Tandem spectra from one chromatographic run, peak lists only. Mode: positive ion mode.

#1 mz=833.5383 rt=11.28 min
Product m/z | Abund [%]
184.0687 | 13
295.1141 | 33
296.1197 | 15
334.1602 | 12
346.1611 | 26
364.1763 | 42
774.5205 | 11
830.5735 | 100
831.5836 | 59
833.5380 | 62

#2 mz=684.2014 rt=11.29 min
Product m/z | Abund [%]
221.0827 | 46
225.0390 | 55
239.0933 | 48
299.0584 | 46
342.0163 | 48
355.0714 | 49
359.0255 | 100
429.0889 | 48
430.0901 | 61
615.4971 | 37

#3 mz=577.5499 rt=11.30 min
Product m/z | Abund [%]
101.0835 | 10
207.2060 | 8
223.2029 | 8
225.1109 | 10
234.1969 | 10
295.2394 | 9
325.3689 | 10
575.4382 | 9
575.5286 | 23
577.5507 | 100

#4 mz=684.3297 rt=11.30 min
Product m/z | Abund [%]
239.1377 | 31
355.1347 | 56
356.1325 | 25
359.0926 | 38
360.0902 | 27
429.1694 | 100
430.1661 | 59
431.1649 | 46
616.6122 | 37
684.3289 | 47

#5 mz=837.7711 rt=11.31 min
Product m/z | Abund [%]
295.1730 | 16
300.2162 | 11
318.2278 | 27
346.2276 | 100
347.2331 | 21
364.2432 | 100
365.2454 | 22
833.6992 | 17
834.6964 | 11
835.7130 | 16

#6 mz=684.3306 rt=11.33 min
Product m/z | Abund [%]
221.1255 | 30
225.1142 | 55
240.1377 | 33
355.1333 | 100
360.0915 | 32
429.1685 | 80
430.1718 | 72
431.1704 | 33
467.4269 | 49
684.3290 | 48

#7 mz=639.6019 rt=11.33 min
Product m/z | Abund [%]
151.1028 | 38
197.1145 | 20
198.1157 | 31
207.0979 | 43
211.0943 | 40
225.1158 | 100
253.1104 | 27
264.3153 | 18
636.6740 | 23
637.6645 | 23

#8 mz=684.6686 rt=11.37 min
Product m/z | Abund [%]
149.0686 | 25
225.0827 | 42
225.1160 | 100
226.1254 | 22
243.1354 | 42
299.1144 | 25
355.1340 | 35
359.0936 | 55
360.0959 | 30
429.1647 | 38

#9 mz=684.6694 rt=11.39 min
Product m/z | Abund [%]
167.0829 | 28
225.1185 | 100
239.1405 | 15
243.1263 | 22
285.0648 | 18
299.1147 | 23
343.0633 | 16
355.1316 | 20
359.0951 | 46
360.0984 | 16

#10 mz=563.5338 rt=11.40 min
Product m/z | Abund [%]
133.1070 | 13
149.1806 | 15
185.1885 | 14
226.9140 | 14
282.3327 | 25
293.9358 | 15
560.6335 | 14
561.4526 | 17
561.4977 | 16
563.5342 | 100

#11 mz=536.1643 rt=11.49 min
Product m/z | Abund [%]
147.0613 | 32
149.0428 | 95
167.0521 | 28
281.0489 | 72
282.0479 | 33
299.0611 | 100
300.0625 | 25
326.9631 | 19
344.9741 | 29
345.9714 | 21

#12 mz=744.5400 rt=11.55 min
Product m/z | Abund [%]
101.0671 | 29
233.0762 | 24
251.0889 | 100
269.1038 | 40
576.4310 | 26
682.5233 | 26
687.4844 | 29
688.5184 | 28
742.5234 | 41
744.5423 | 45

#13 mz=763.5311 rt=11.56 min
Product m/z | Abund [%]
101.0668 | 23
130.0945 | 32
184.0689 | 29
297.0991 | 22
299.0313 | 24
363.1895 | 24
479.2434 | 22
760.4880 | 83
761.5083 | 78
763.5284 | 100

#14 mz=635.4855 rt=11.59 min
Product m/z | Abund [%]
141.0646 | 15
149.1263 | 13
253.1346 | 13
264.2715 | 13
339.2914 | 12
465.9599 | 13
586.5308 | 12
633.4352 | 15
633.5163 | 39
635.4886 | 100

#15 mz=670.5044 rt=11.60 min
Product m/z | Abund [%]
239.0989 | 3
265.1787 | 4
277.1197 | 3
334.1208 | 3
337.2306 | 4
446.2536 | 8
558.3782 | 25
559.3829 | 5
667.6074 | 3
670.5053 | 100

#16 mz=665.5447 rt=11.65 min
Product m/z | Abund [%]
121.0598 | 14
147.1107 | 11
174.1259 | 13
202.1209 | 15
204.1350 | 62
205.1352 | 26
266.1346 | 12
276.1217 | 100
277.1234 | 21
294.1290 | 26

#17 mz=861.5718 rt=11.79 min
Product m/z | Abund [%]
105.0362 | 18
309.0983 | 25
311.1099 | 22
333.0943 | 21
351.1125 | 22
367.1727 | 19
802.5616 | 23
858.5950 | 21
859.6149 | 36
861.5686 | 100

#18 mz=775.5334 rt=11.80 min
Product m/z | Abund [%]
104.1011 | 10
113.0901 | 10
249.0857 | 10
266.0863 | 9
359.1852 | 10
438.2182 | 10
545.3838 | 10
555.3870 | 10
715.5145 | 10
775.5345 | 100

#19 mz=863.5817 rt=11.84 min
Product m/z | Abund [%]
273.1279 | 10
293.0997 | 11
311.1087 | 19
312.1133 | 15
360.1427 | 15
362.1576 | 11
407.1778 | 11
803.5473 | 25
861.5667 | 72
863.5794 | 100

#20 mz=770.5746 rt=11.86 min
Product m/z | Abund [%]
261.0766 | 24
263.0916 | 43
265.0689 | 51
267.0833 | 48
285.0981 | 26
307.0787 | 100
325.0877 | 38
381.1553 | 44
382.1545 | 46
437.2138 | 41

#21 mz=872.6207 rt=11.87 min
Product m/z | Abund [%]
116.0603 | 15
341.1817 | 15
362.1578 | 20
387.0564 | 16
420.2025 | 27
437.2317 | 15
451.2544 | 14
735.2607 | 16
870.6136 | 49
872.6207 | 100

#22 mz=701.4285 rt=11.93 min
Product m/z | Abund [%]
124.9936 | 5
184.0695 | 10
228.1548 | 12
299.0626 | 7
356.0663 | 6
498.2861 | 9
625.3965 | 5
645.3651 | 100
646.3666 | 47
647.3708 | 17

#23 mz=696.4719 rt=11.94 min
Product m/z | Abund [%]
511.2583 | 25
512.2564 | 25
567.3209 | 50
568.3258 | 34
623.3860 | 100
624.3890 | 29
645.3646 | 28
693.5228 | 47
694.5309 | 31
694.6265 | 17

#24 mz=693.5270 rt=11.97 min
Product m/z | Abund [%]
149.0929 | 23
226.9485 | 21
511.2656 | 22
511.2732 | 25
550.4861 | 23
567.3178 | 38
568.3341 | 20
623.3833 | 54
691.4620 | 28
693.5261 | 100

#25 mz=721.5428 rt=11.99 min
Product m/z | Abund [%]
166.1234 | 26
242.1169 | 26
409.7865 | 27
454.3176 | 31
548.3980 | 30
576.5031 | 35
578.5234 | 30
605.5408 | 47
608.4150 | 57
721.5382 | 100

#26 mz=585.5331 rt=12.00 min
Product m/z | Abund [%]
137.1284 | 14
139.0713 | 13
191.1755 | 13
219.1699 | 18
265.1819 | 10
323.1598 | 10
474.3077 | 15
475.3191 | 13
477.3203 | 12
585.5346 | 100

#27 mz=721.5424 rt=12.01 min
Product m/z | Abund [%]
135.1145 | 27
184.0721 | 23
186.1231 | 19
390.2591 | 29
496.2870 | 25
502.3871 | 20
576.5076 | 39
608.4154 | 78
719.4935 | 24
721.5435 | 100

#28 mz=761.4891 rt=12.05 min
Product m/z | Abund [%]
101.0641 | 26
184.0701 | 59
590.3003 | 21
613.2327 | 21
696.5358 | 27
717.4287 | 26
757.5605 | 31
758.5671 | 41
759.5803 | 41
761.4887 | 100

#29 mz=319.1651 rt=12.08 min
Product m/z | Abund [%]
159.0519 | 13
198.0935 | 15
213.1091 | 15
236.1046 | 20
238.1069 | 18
239.1167 | 13
244.2342 | 14
286.1184 | 17
301.3356 | 13
319.1635 | 100

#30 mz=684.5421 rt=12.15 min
Product m/z | Abund [%]
177.0503 | 20
195.0620 | 17
221.0445 | 26
239.0535 | 100
240.0560 | 29
241.0688 | 17
257.0657 | 28
295.1145 | 24
313.1278 | 37
351.1783 | 16

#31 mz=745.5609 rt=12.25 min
Product m/z | Abund [%]
184.0925 | 16
191.0263 | 20
312.6976 | 17
380.0583 | 18
413.2150 | 16
605.5555 | 21
633.4374 | 17
634.4414 | 22
689.4919 | 27
745.5618 | 100

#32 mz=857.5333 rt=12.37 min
Product m/z | Abund [%]
90.9720 | 21
101.0650 | 21
254.1027 | 23
279.0893 | 25
297.0827 | 33
679.9012 | 20
734.4753 | 25
789.5512 | 100
790.5553 | 30
791.5591 | 24

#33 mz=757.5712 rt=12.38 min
Product m/z | Abund [%]
133.8790 | 6
184.0709 | 12
208.7849 | 9
297.0825 | 6
432.2484 | 8
543.3822 | 6
645.4444 | 10
691.5092 | 14
698.4782 | 8
757.5718 | 100

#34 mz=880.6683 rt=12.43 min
Product m/z | Abund [%]
110.0685 | 20
356.1516 | 21
374.1592 | 100
375.1629 | 32
392.1720 | 65
393.1738 | 26
448.2302 | 55
712.4854 | 23
876.5979 | 35
877.6080 | 33

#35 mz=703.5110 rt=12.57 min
Product m/z | Abund [%]
83.0791 | 12
162.0479 | 14
184.0710 | 15
298.0188 | 11
325.1979 | 11
337.3019 | 11
591.3881 | 11
592.3929 | 17
639.4938 | 23
703.5135 | 100

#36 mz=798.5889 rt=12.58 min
Product m/z | Abund [%]
181.0526 | 18
235.0919 | 18
264.2663 | 18
560.5017 | 40
561.5101 | 24
568.8667 | 18
657.5765 | 20
686.4597 | 24
734.4781 | 21
798.5881 | 100

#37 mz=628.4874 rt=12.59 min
Product m/z | Abund [%]
115.0839 | 28
351.3022 | 9
361.7212 | 7
367.3620 | 10
370.3106 | 8
560.4995 | 100
561.5038 | 45
562.5117 | 17
625.5588 | 27
626.5577 | 11

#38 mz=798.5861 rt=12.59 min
Product m/z | Abund [%]
118.0781 | 13
180.9739 | 12
181.0492 | 12
214.1497 | 12
285.1204 | 15
560.4968 | 36
561.5029 | 13
734.4677 | 16
796.5378 | 21
798.5860 | 100

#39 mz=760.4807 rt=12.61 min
Product m/z | Abund [%]
158.9578 | 17
184.0679 | 33
226.9534 | 17
413.2149 | 15
463.2268 | 16
560.4909 | 13
640.5112 | 15
757.5721 | 27
758.5730 | 12
760.4874 | 100

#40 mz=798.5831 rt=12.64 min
Product m/z | Abund [%]
81.0651 | 8
135.0978 | 7
231.1992 | 7
249.1128 | 7
253.0673 | 7
471.2792 | 7
560.4977 | 13
561.5004 | 9
781.8107 | 7
798.5839 | 100

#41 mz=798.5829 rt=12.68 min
Product m/z | Abund [%]
209.0798 | 4
253.0677 | 12
293.0836 | 4
293.1097 | 4
302.1383 | 5
327.1356 | 6
348.1419 | 7
363.2073 | 4
465.0560 | 4
798.5825 | 100

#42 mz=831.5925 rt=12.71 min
Product m/z | Abund [%]
152.0765 | 15
160.1013 | 19
235.0942 | 23
703.5099 | 29
704.5206 | 26
760.4847 | 24
761.4948 | 25
762.4927 | 15
775.4178 | 15
831.5978 | 100

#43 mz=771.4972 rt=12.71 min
Product m/z | Abund [%]
164.0070 | 16
424.2674 | 16
554.4058 | 16
632.5643 | 18
639.4829 | 22
703.5102 | 100
703.6334 | 11
704.5144 | 45
705.5239 | 16
769.7158 | 15

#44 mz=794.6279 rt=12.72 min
Product m/z | Abund [%]
181.0465 | 100
253.0655 | 31
258.1509 | 40
304.1514 | 46
348.1425 | 91
349.1492 | 33
404.2059 | 62
422.2130 | 31
790.5624 | 56
791.5590 | 58

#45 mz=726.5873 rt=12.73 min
Product m/z | Abund [%]
181.0466 | 15
253.0693 | 100
254.0756 | 18
263.1267 | 19
309.1331 | 20
327.1412 | 14
439.2718 | 12
542.4822 | 20
563.5452 | 13
605.5458 | 15

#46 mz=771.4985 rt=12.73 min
Product m/z | Abund [%]
134.9762 | 17
184.0683 | 23
191.0261 | 15
253.0710 | 24
371.6682 | 16
591.3885 | 17
640.4998 | 21
703.5154 | 100
704.5154 | 94
705.5278 | 37

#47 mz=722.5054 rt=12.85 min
Product m/z | Abund [%]
97.0836 | 16
177.1644 | 13
181.0480 | 31
209.0785 | 13
551.3271 | 22
602.8151 | 14
685.4322 | 100
686.4295 | 17
718.5540 | 14
719.4954 | 16

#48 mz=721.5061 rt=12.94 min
Product m/z | Abund [%]
495.2719 | 9
551.3292 | 14
552.3307 | 7
577.5174 | 9
605.5487 | 6
607.3939 | 6
608.3928 | 6
663.4506 | 16
664.4532 | 7
685.4339 | 100

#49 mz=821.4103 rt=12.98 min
Product m/z | Abund [%]
110.0936 | 16
121.1022 | 12
158.0913 | 12
159.0867 | 12
161.1058 | 14
162.0963 | 29
245.1114 | 12
280.9374 | 12
685.4380 | 100
686.4414 | 57

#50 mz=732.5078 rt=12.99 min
Product m/z | Abund [%]
298.8666 | 12
495.2637 | 13
569.7529 | 13
607.3878 | 16
617.5052 | 17
686.4360 | 22
687.4411 | 100
688.4418 | 59
689.4500 | 19
690.4545 | 13

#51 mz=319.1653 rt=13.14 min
Product m/z | Abund [%]
107.0548 | 16
133.9227 | 15
146.1045 | 13
168.9850 | 14
213.1055 | 47
221.1053 | 14
237.1095 | 29
238.1061 | 17
278.1365 | 19
319.1645 | 100

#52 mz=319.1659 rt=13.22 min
Product m/z | Abund [%]
107.0535 | 23
124.1663 | 13
174.1007 | 11
212.1013 | 17
213.1116 | 25
214.1409 | 11
237.1083 | 15
238.1030 | 26
279.1396 | 17
319.1644 | 100

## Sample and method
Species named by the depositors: Homo sapiens
MS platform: maXis
Preparation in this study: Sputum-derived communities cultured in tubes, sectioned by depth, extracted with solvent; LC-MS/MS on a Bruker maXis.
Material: sputum culture section
Data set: 3D WinCF Tubes
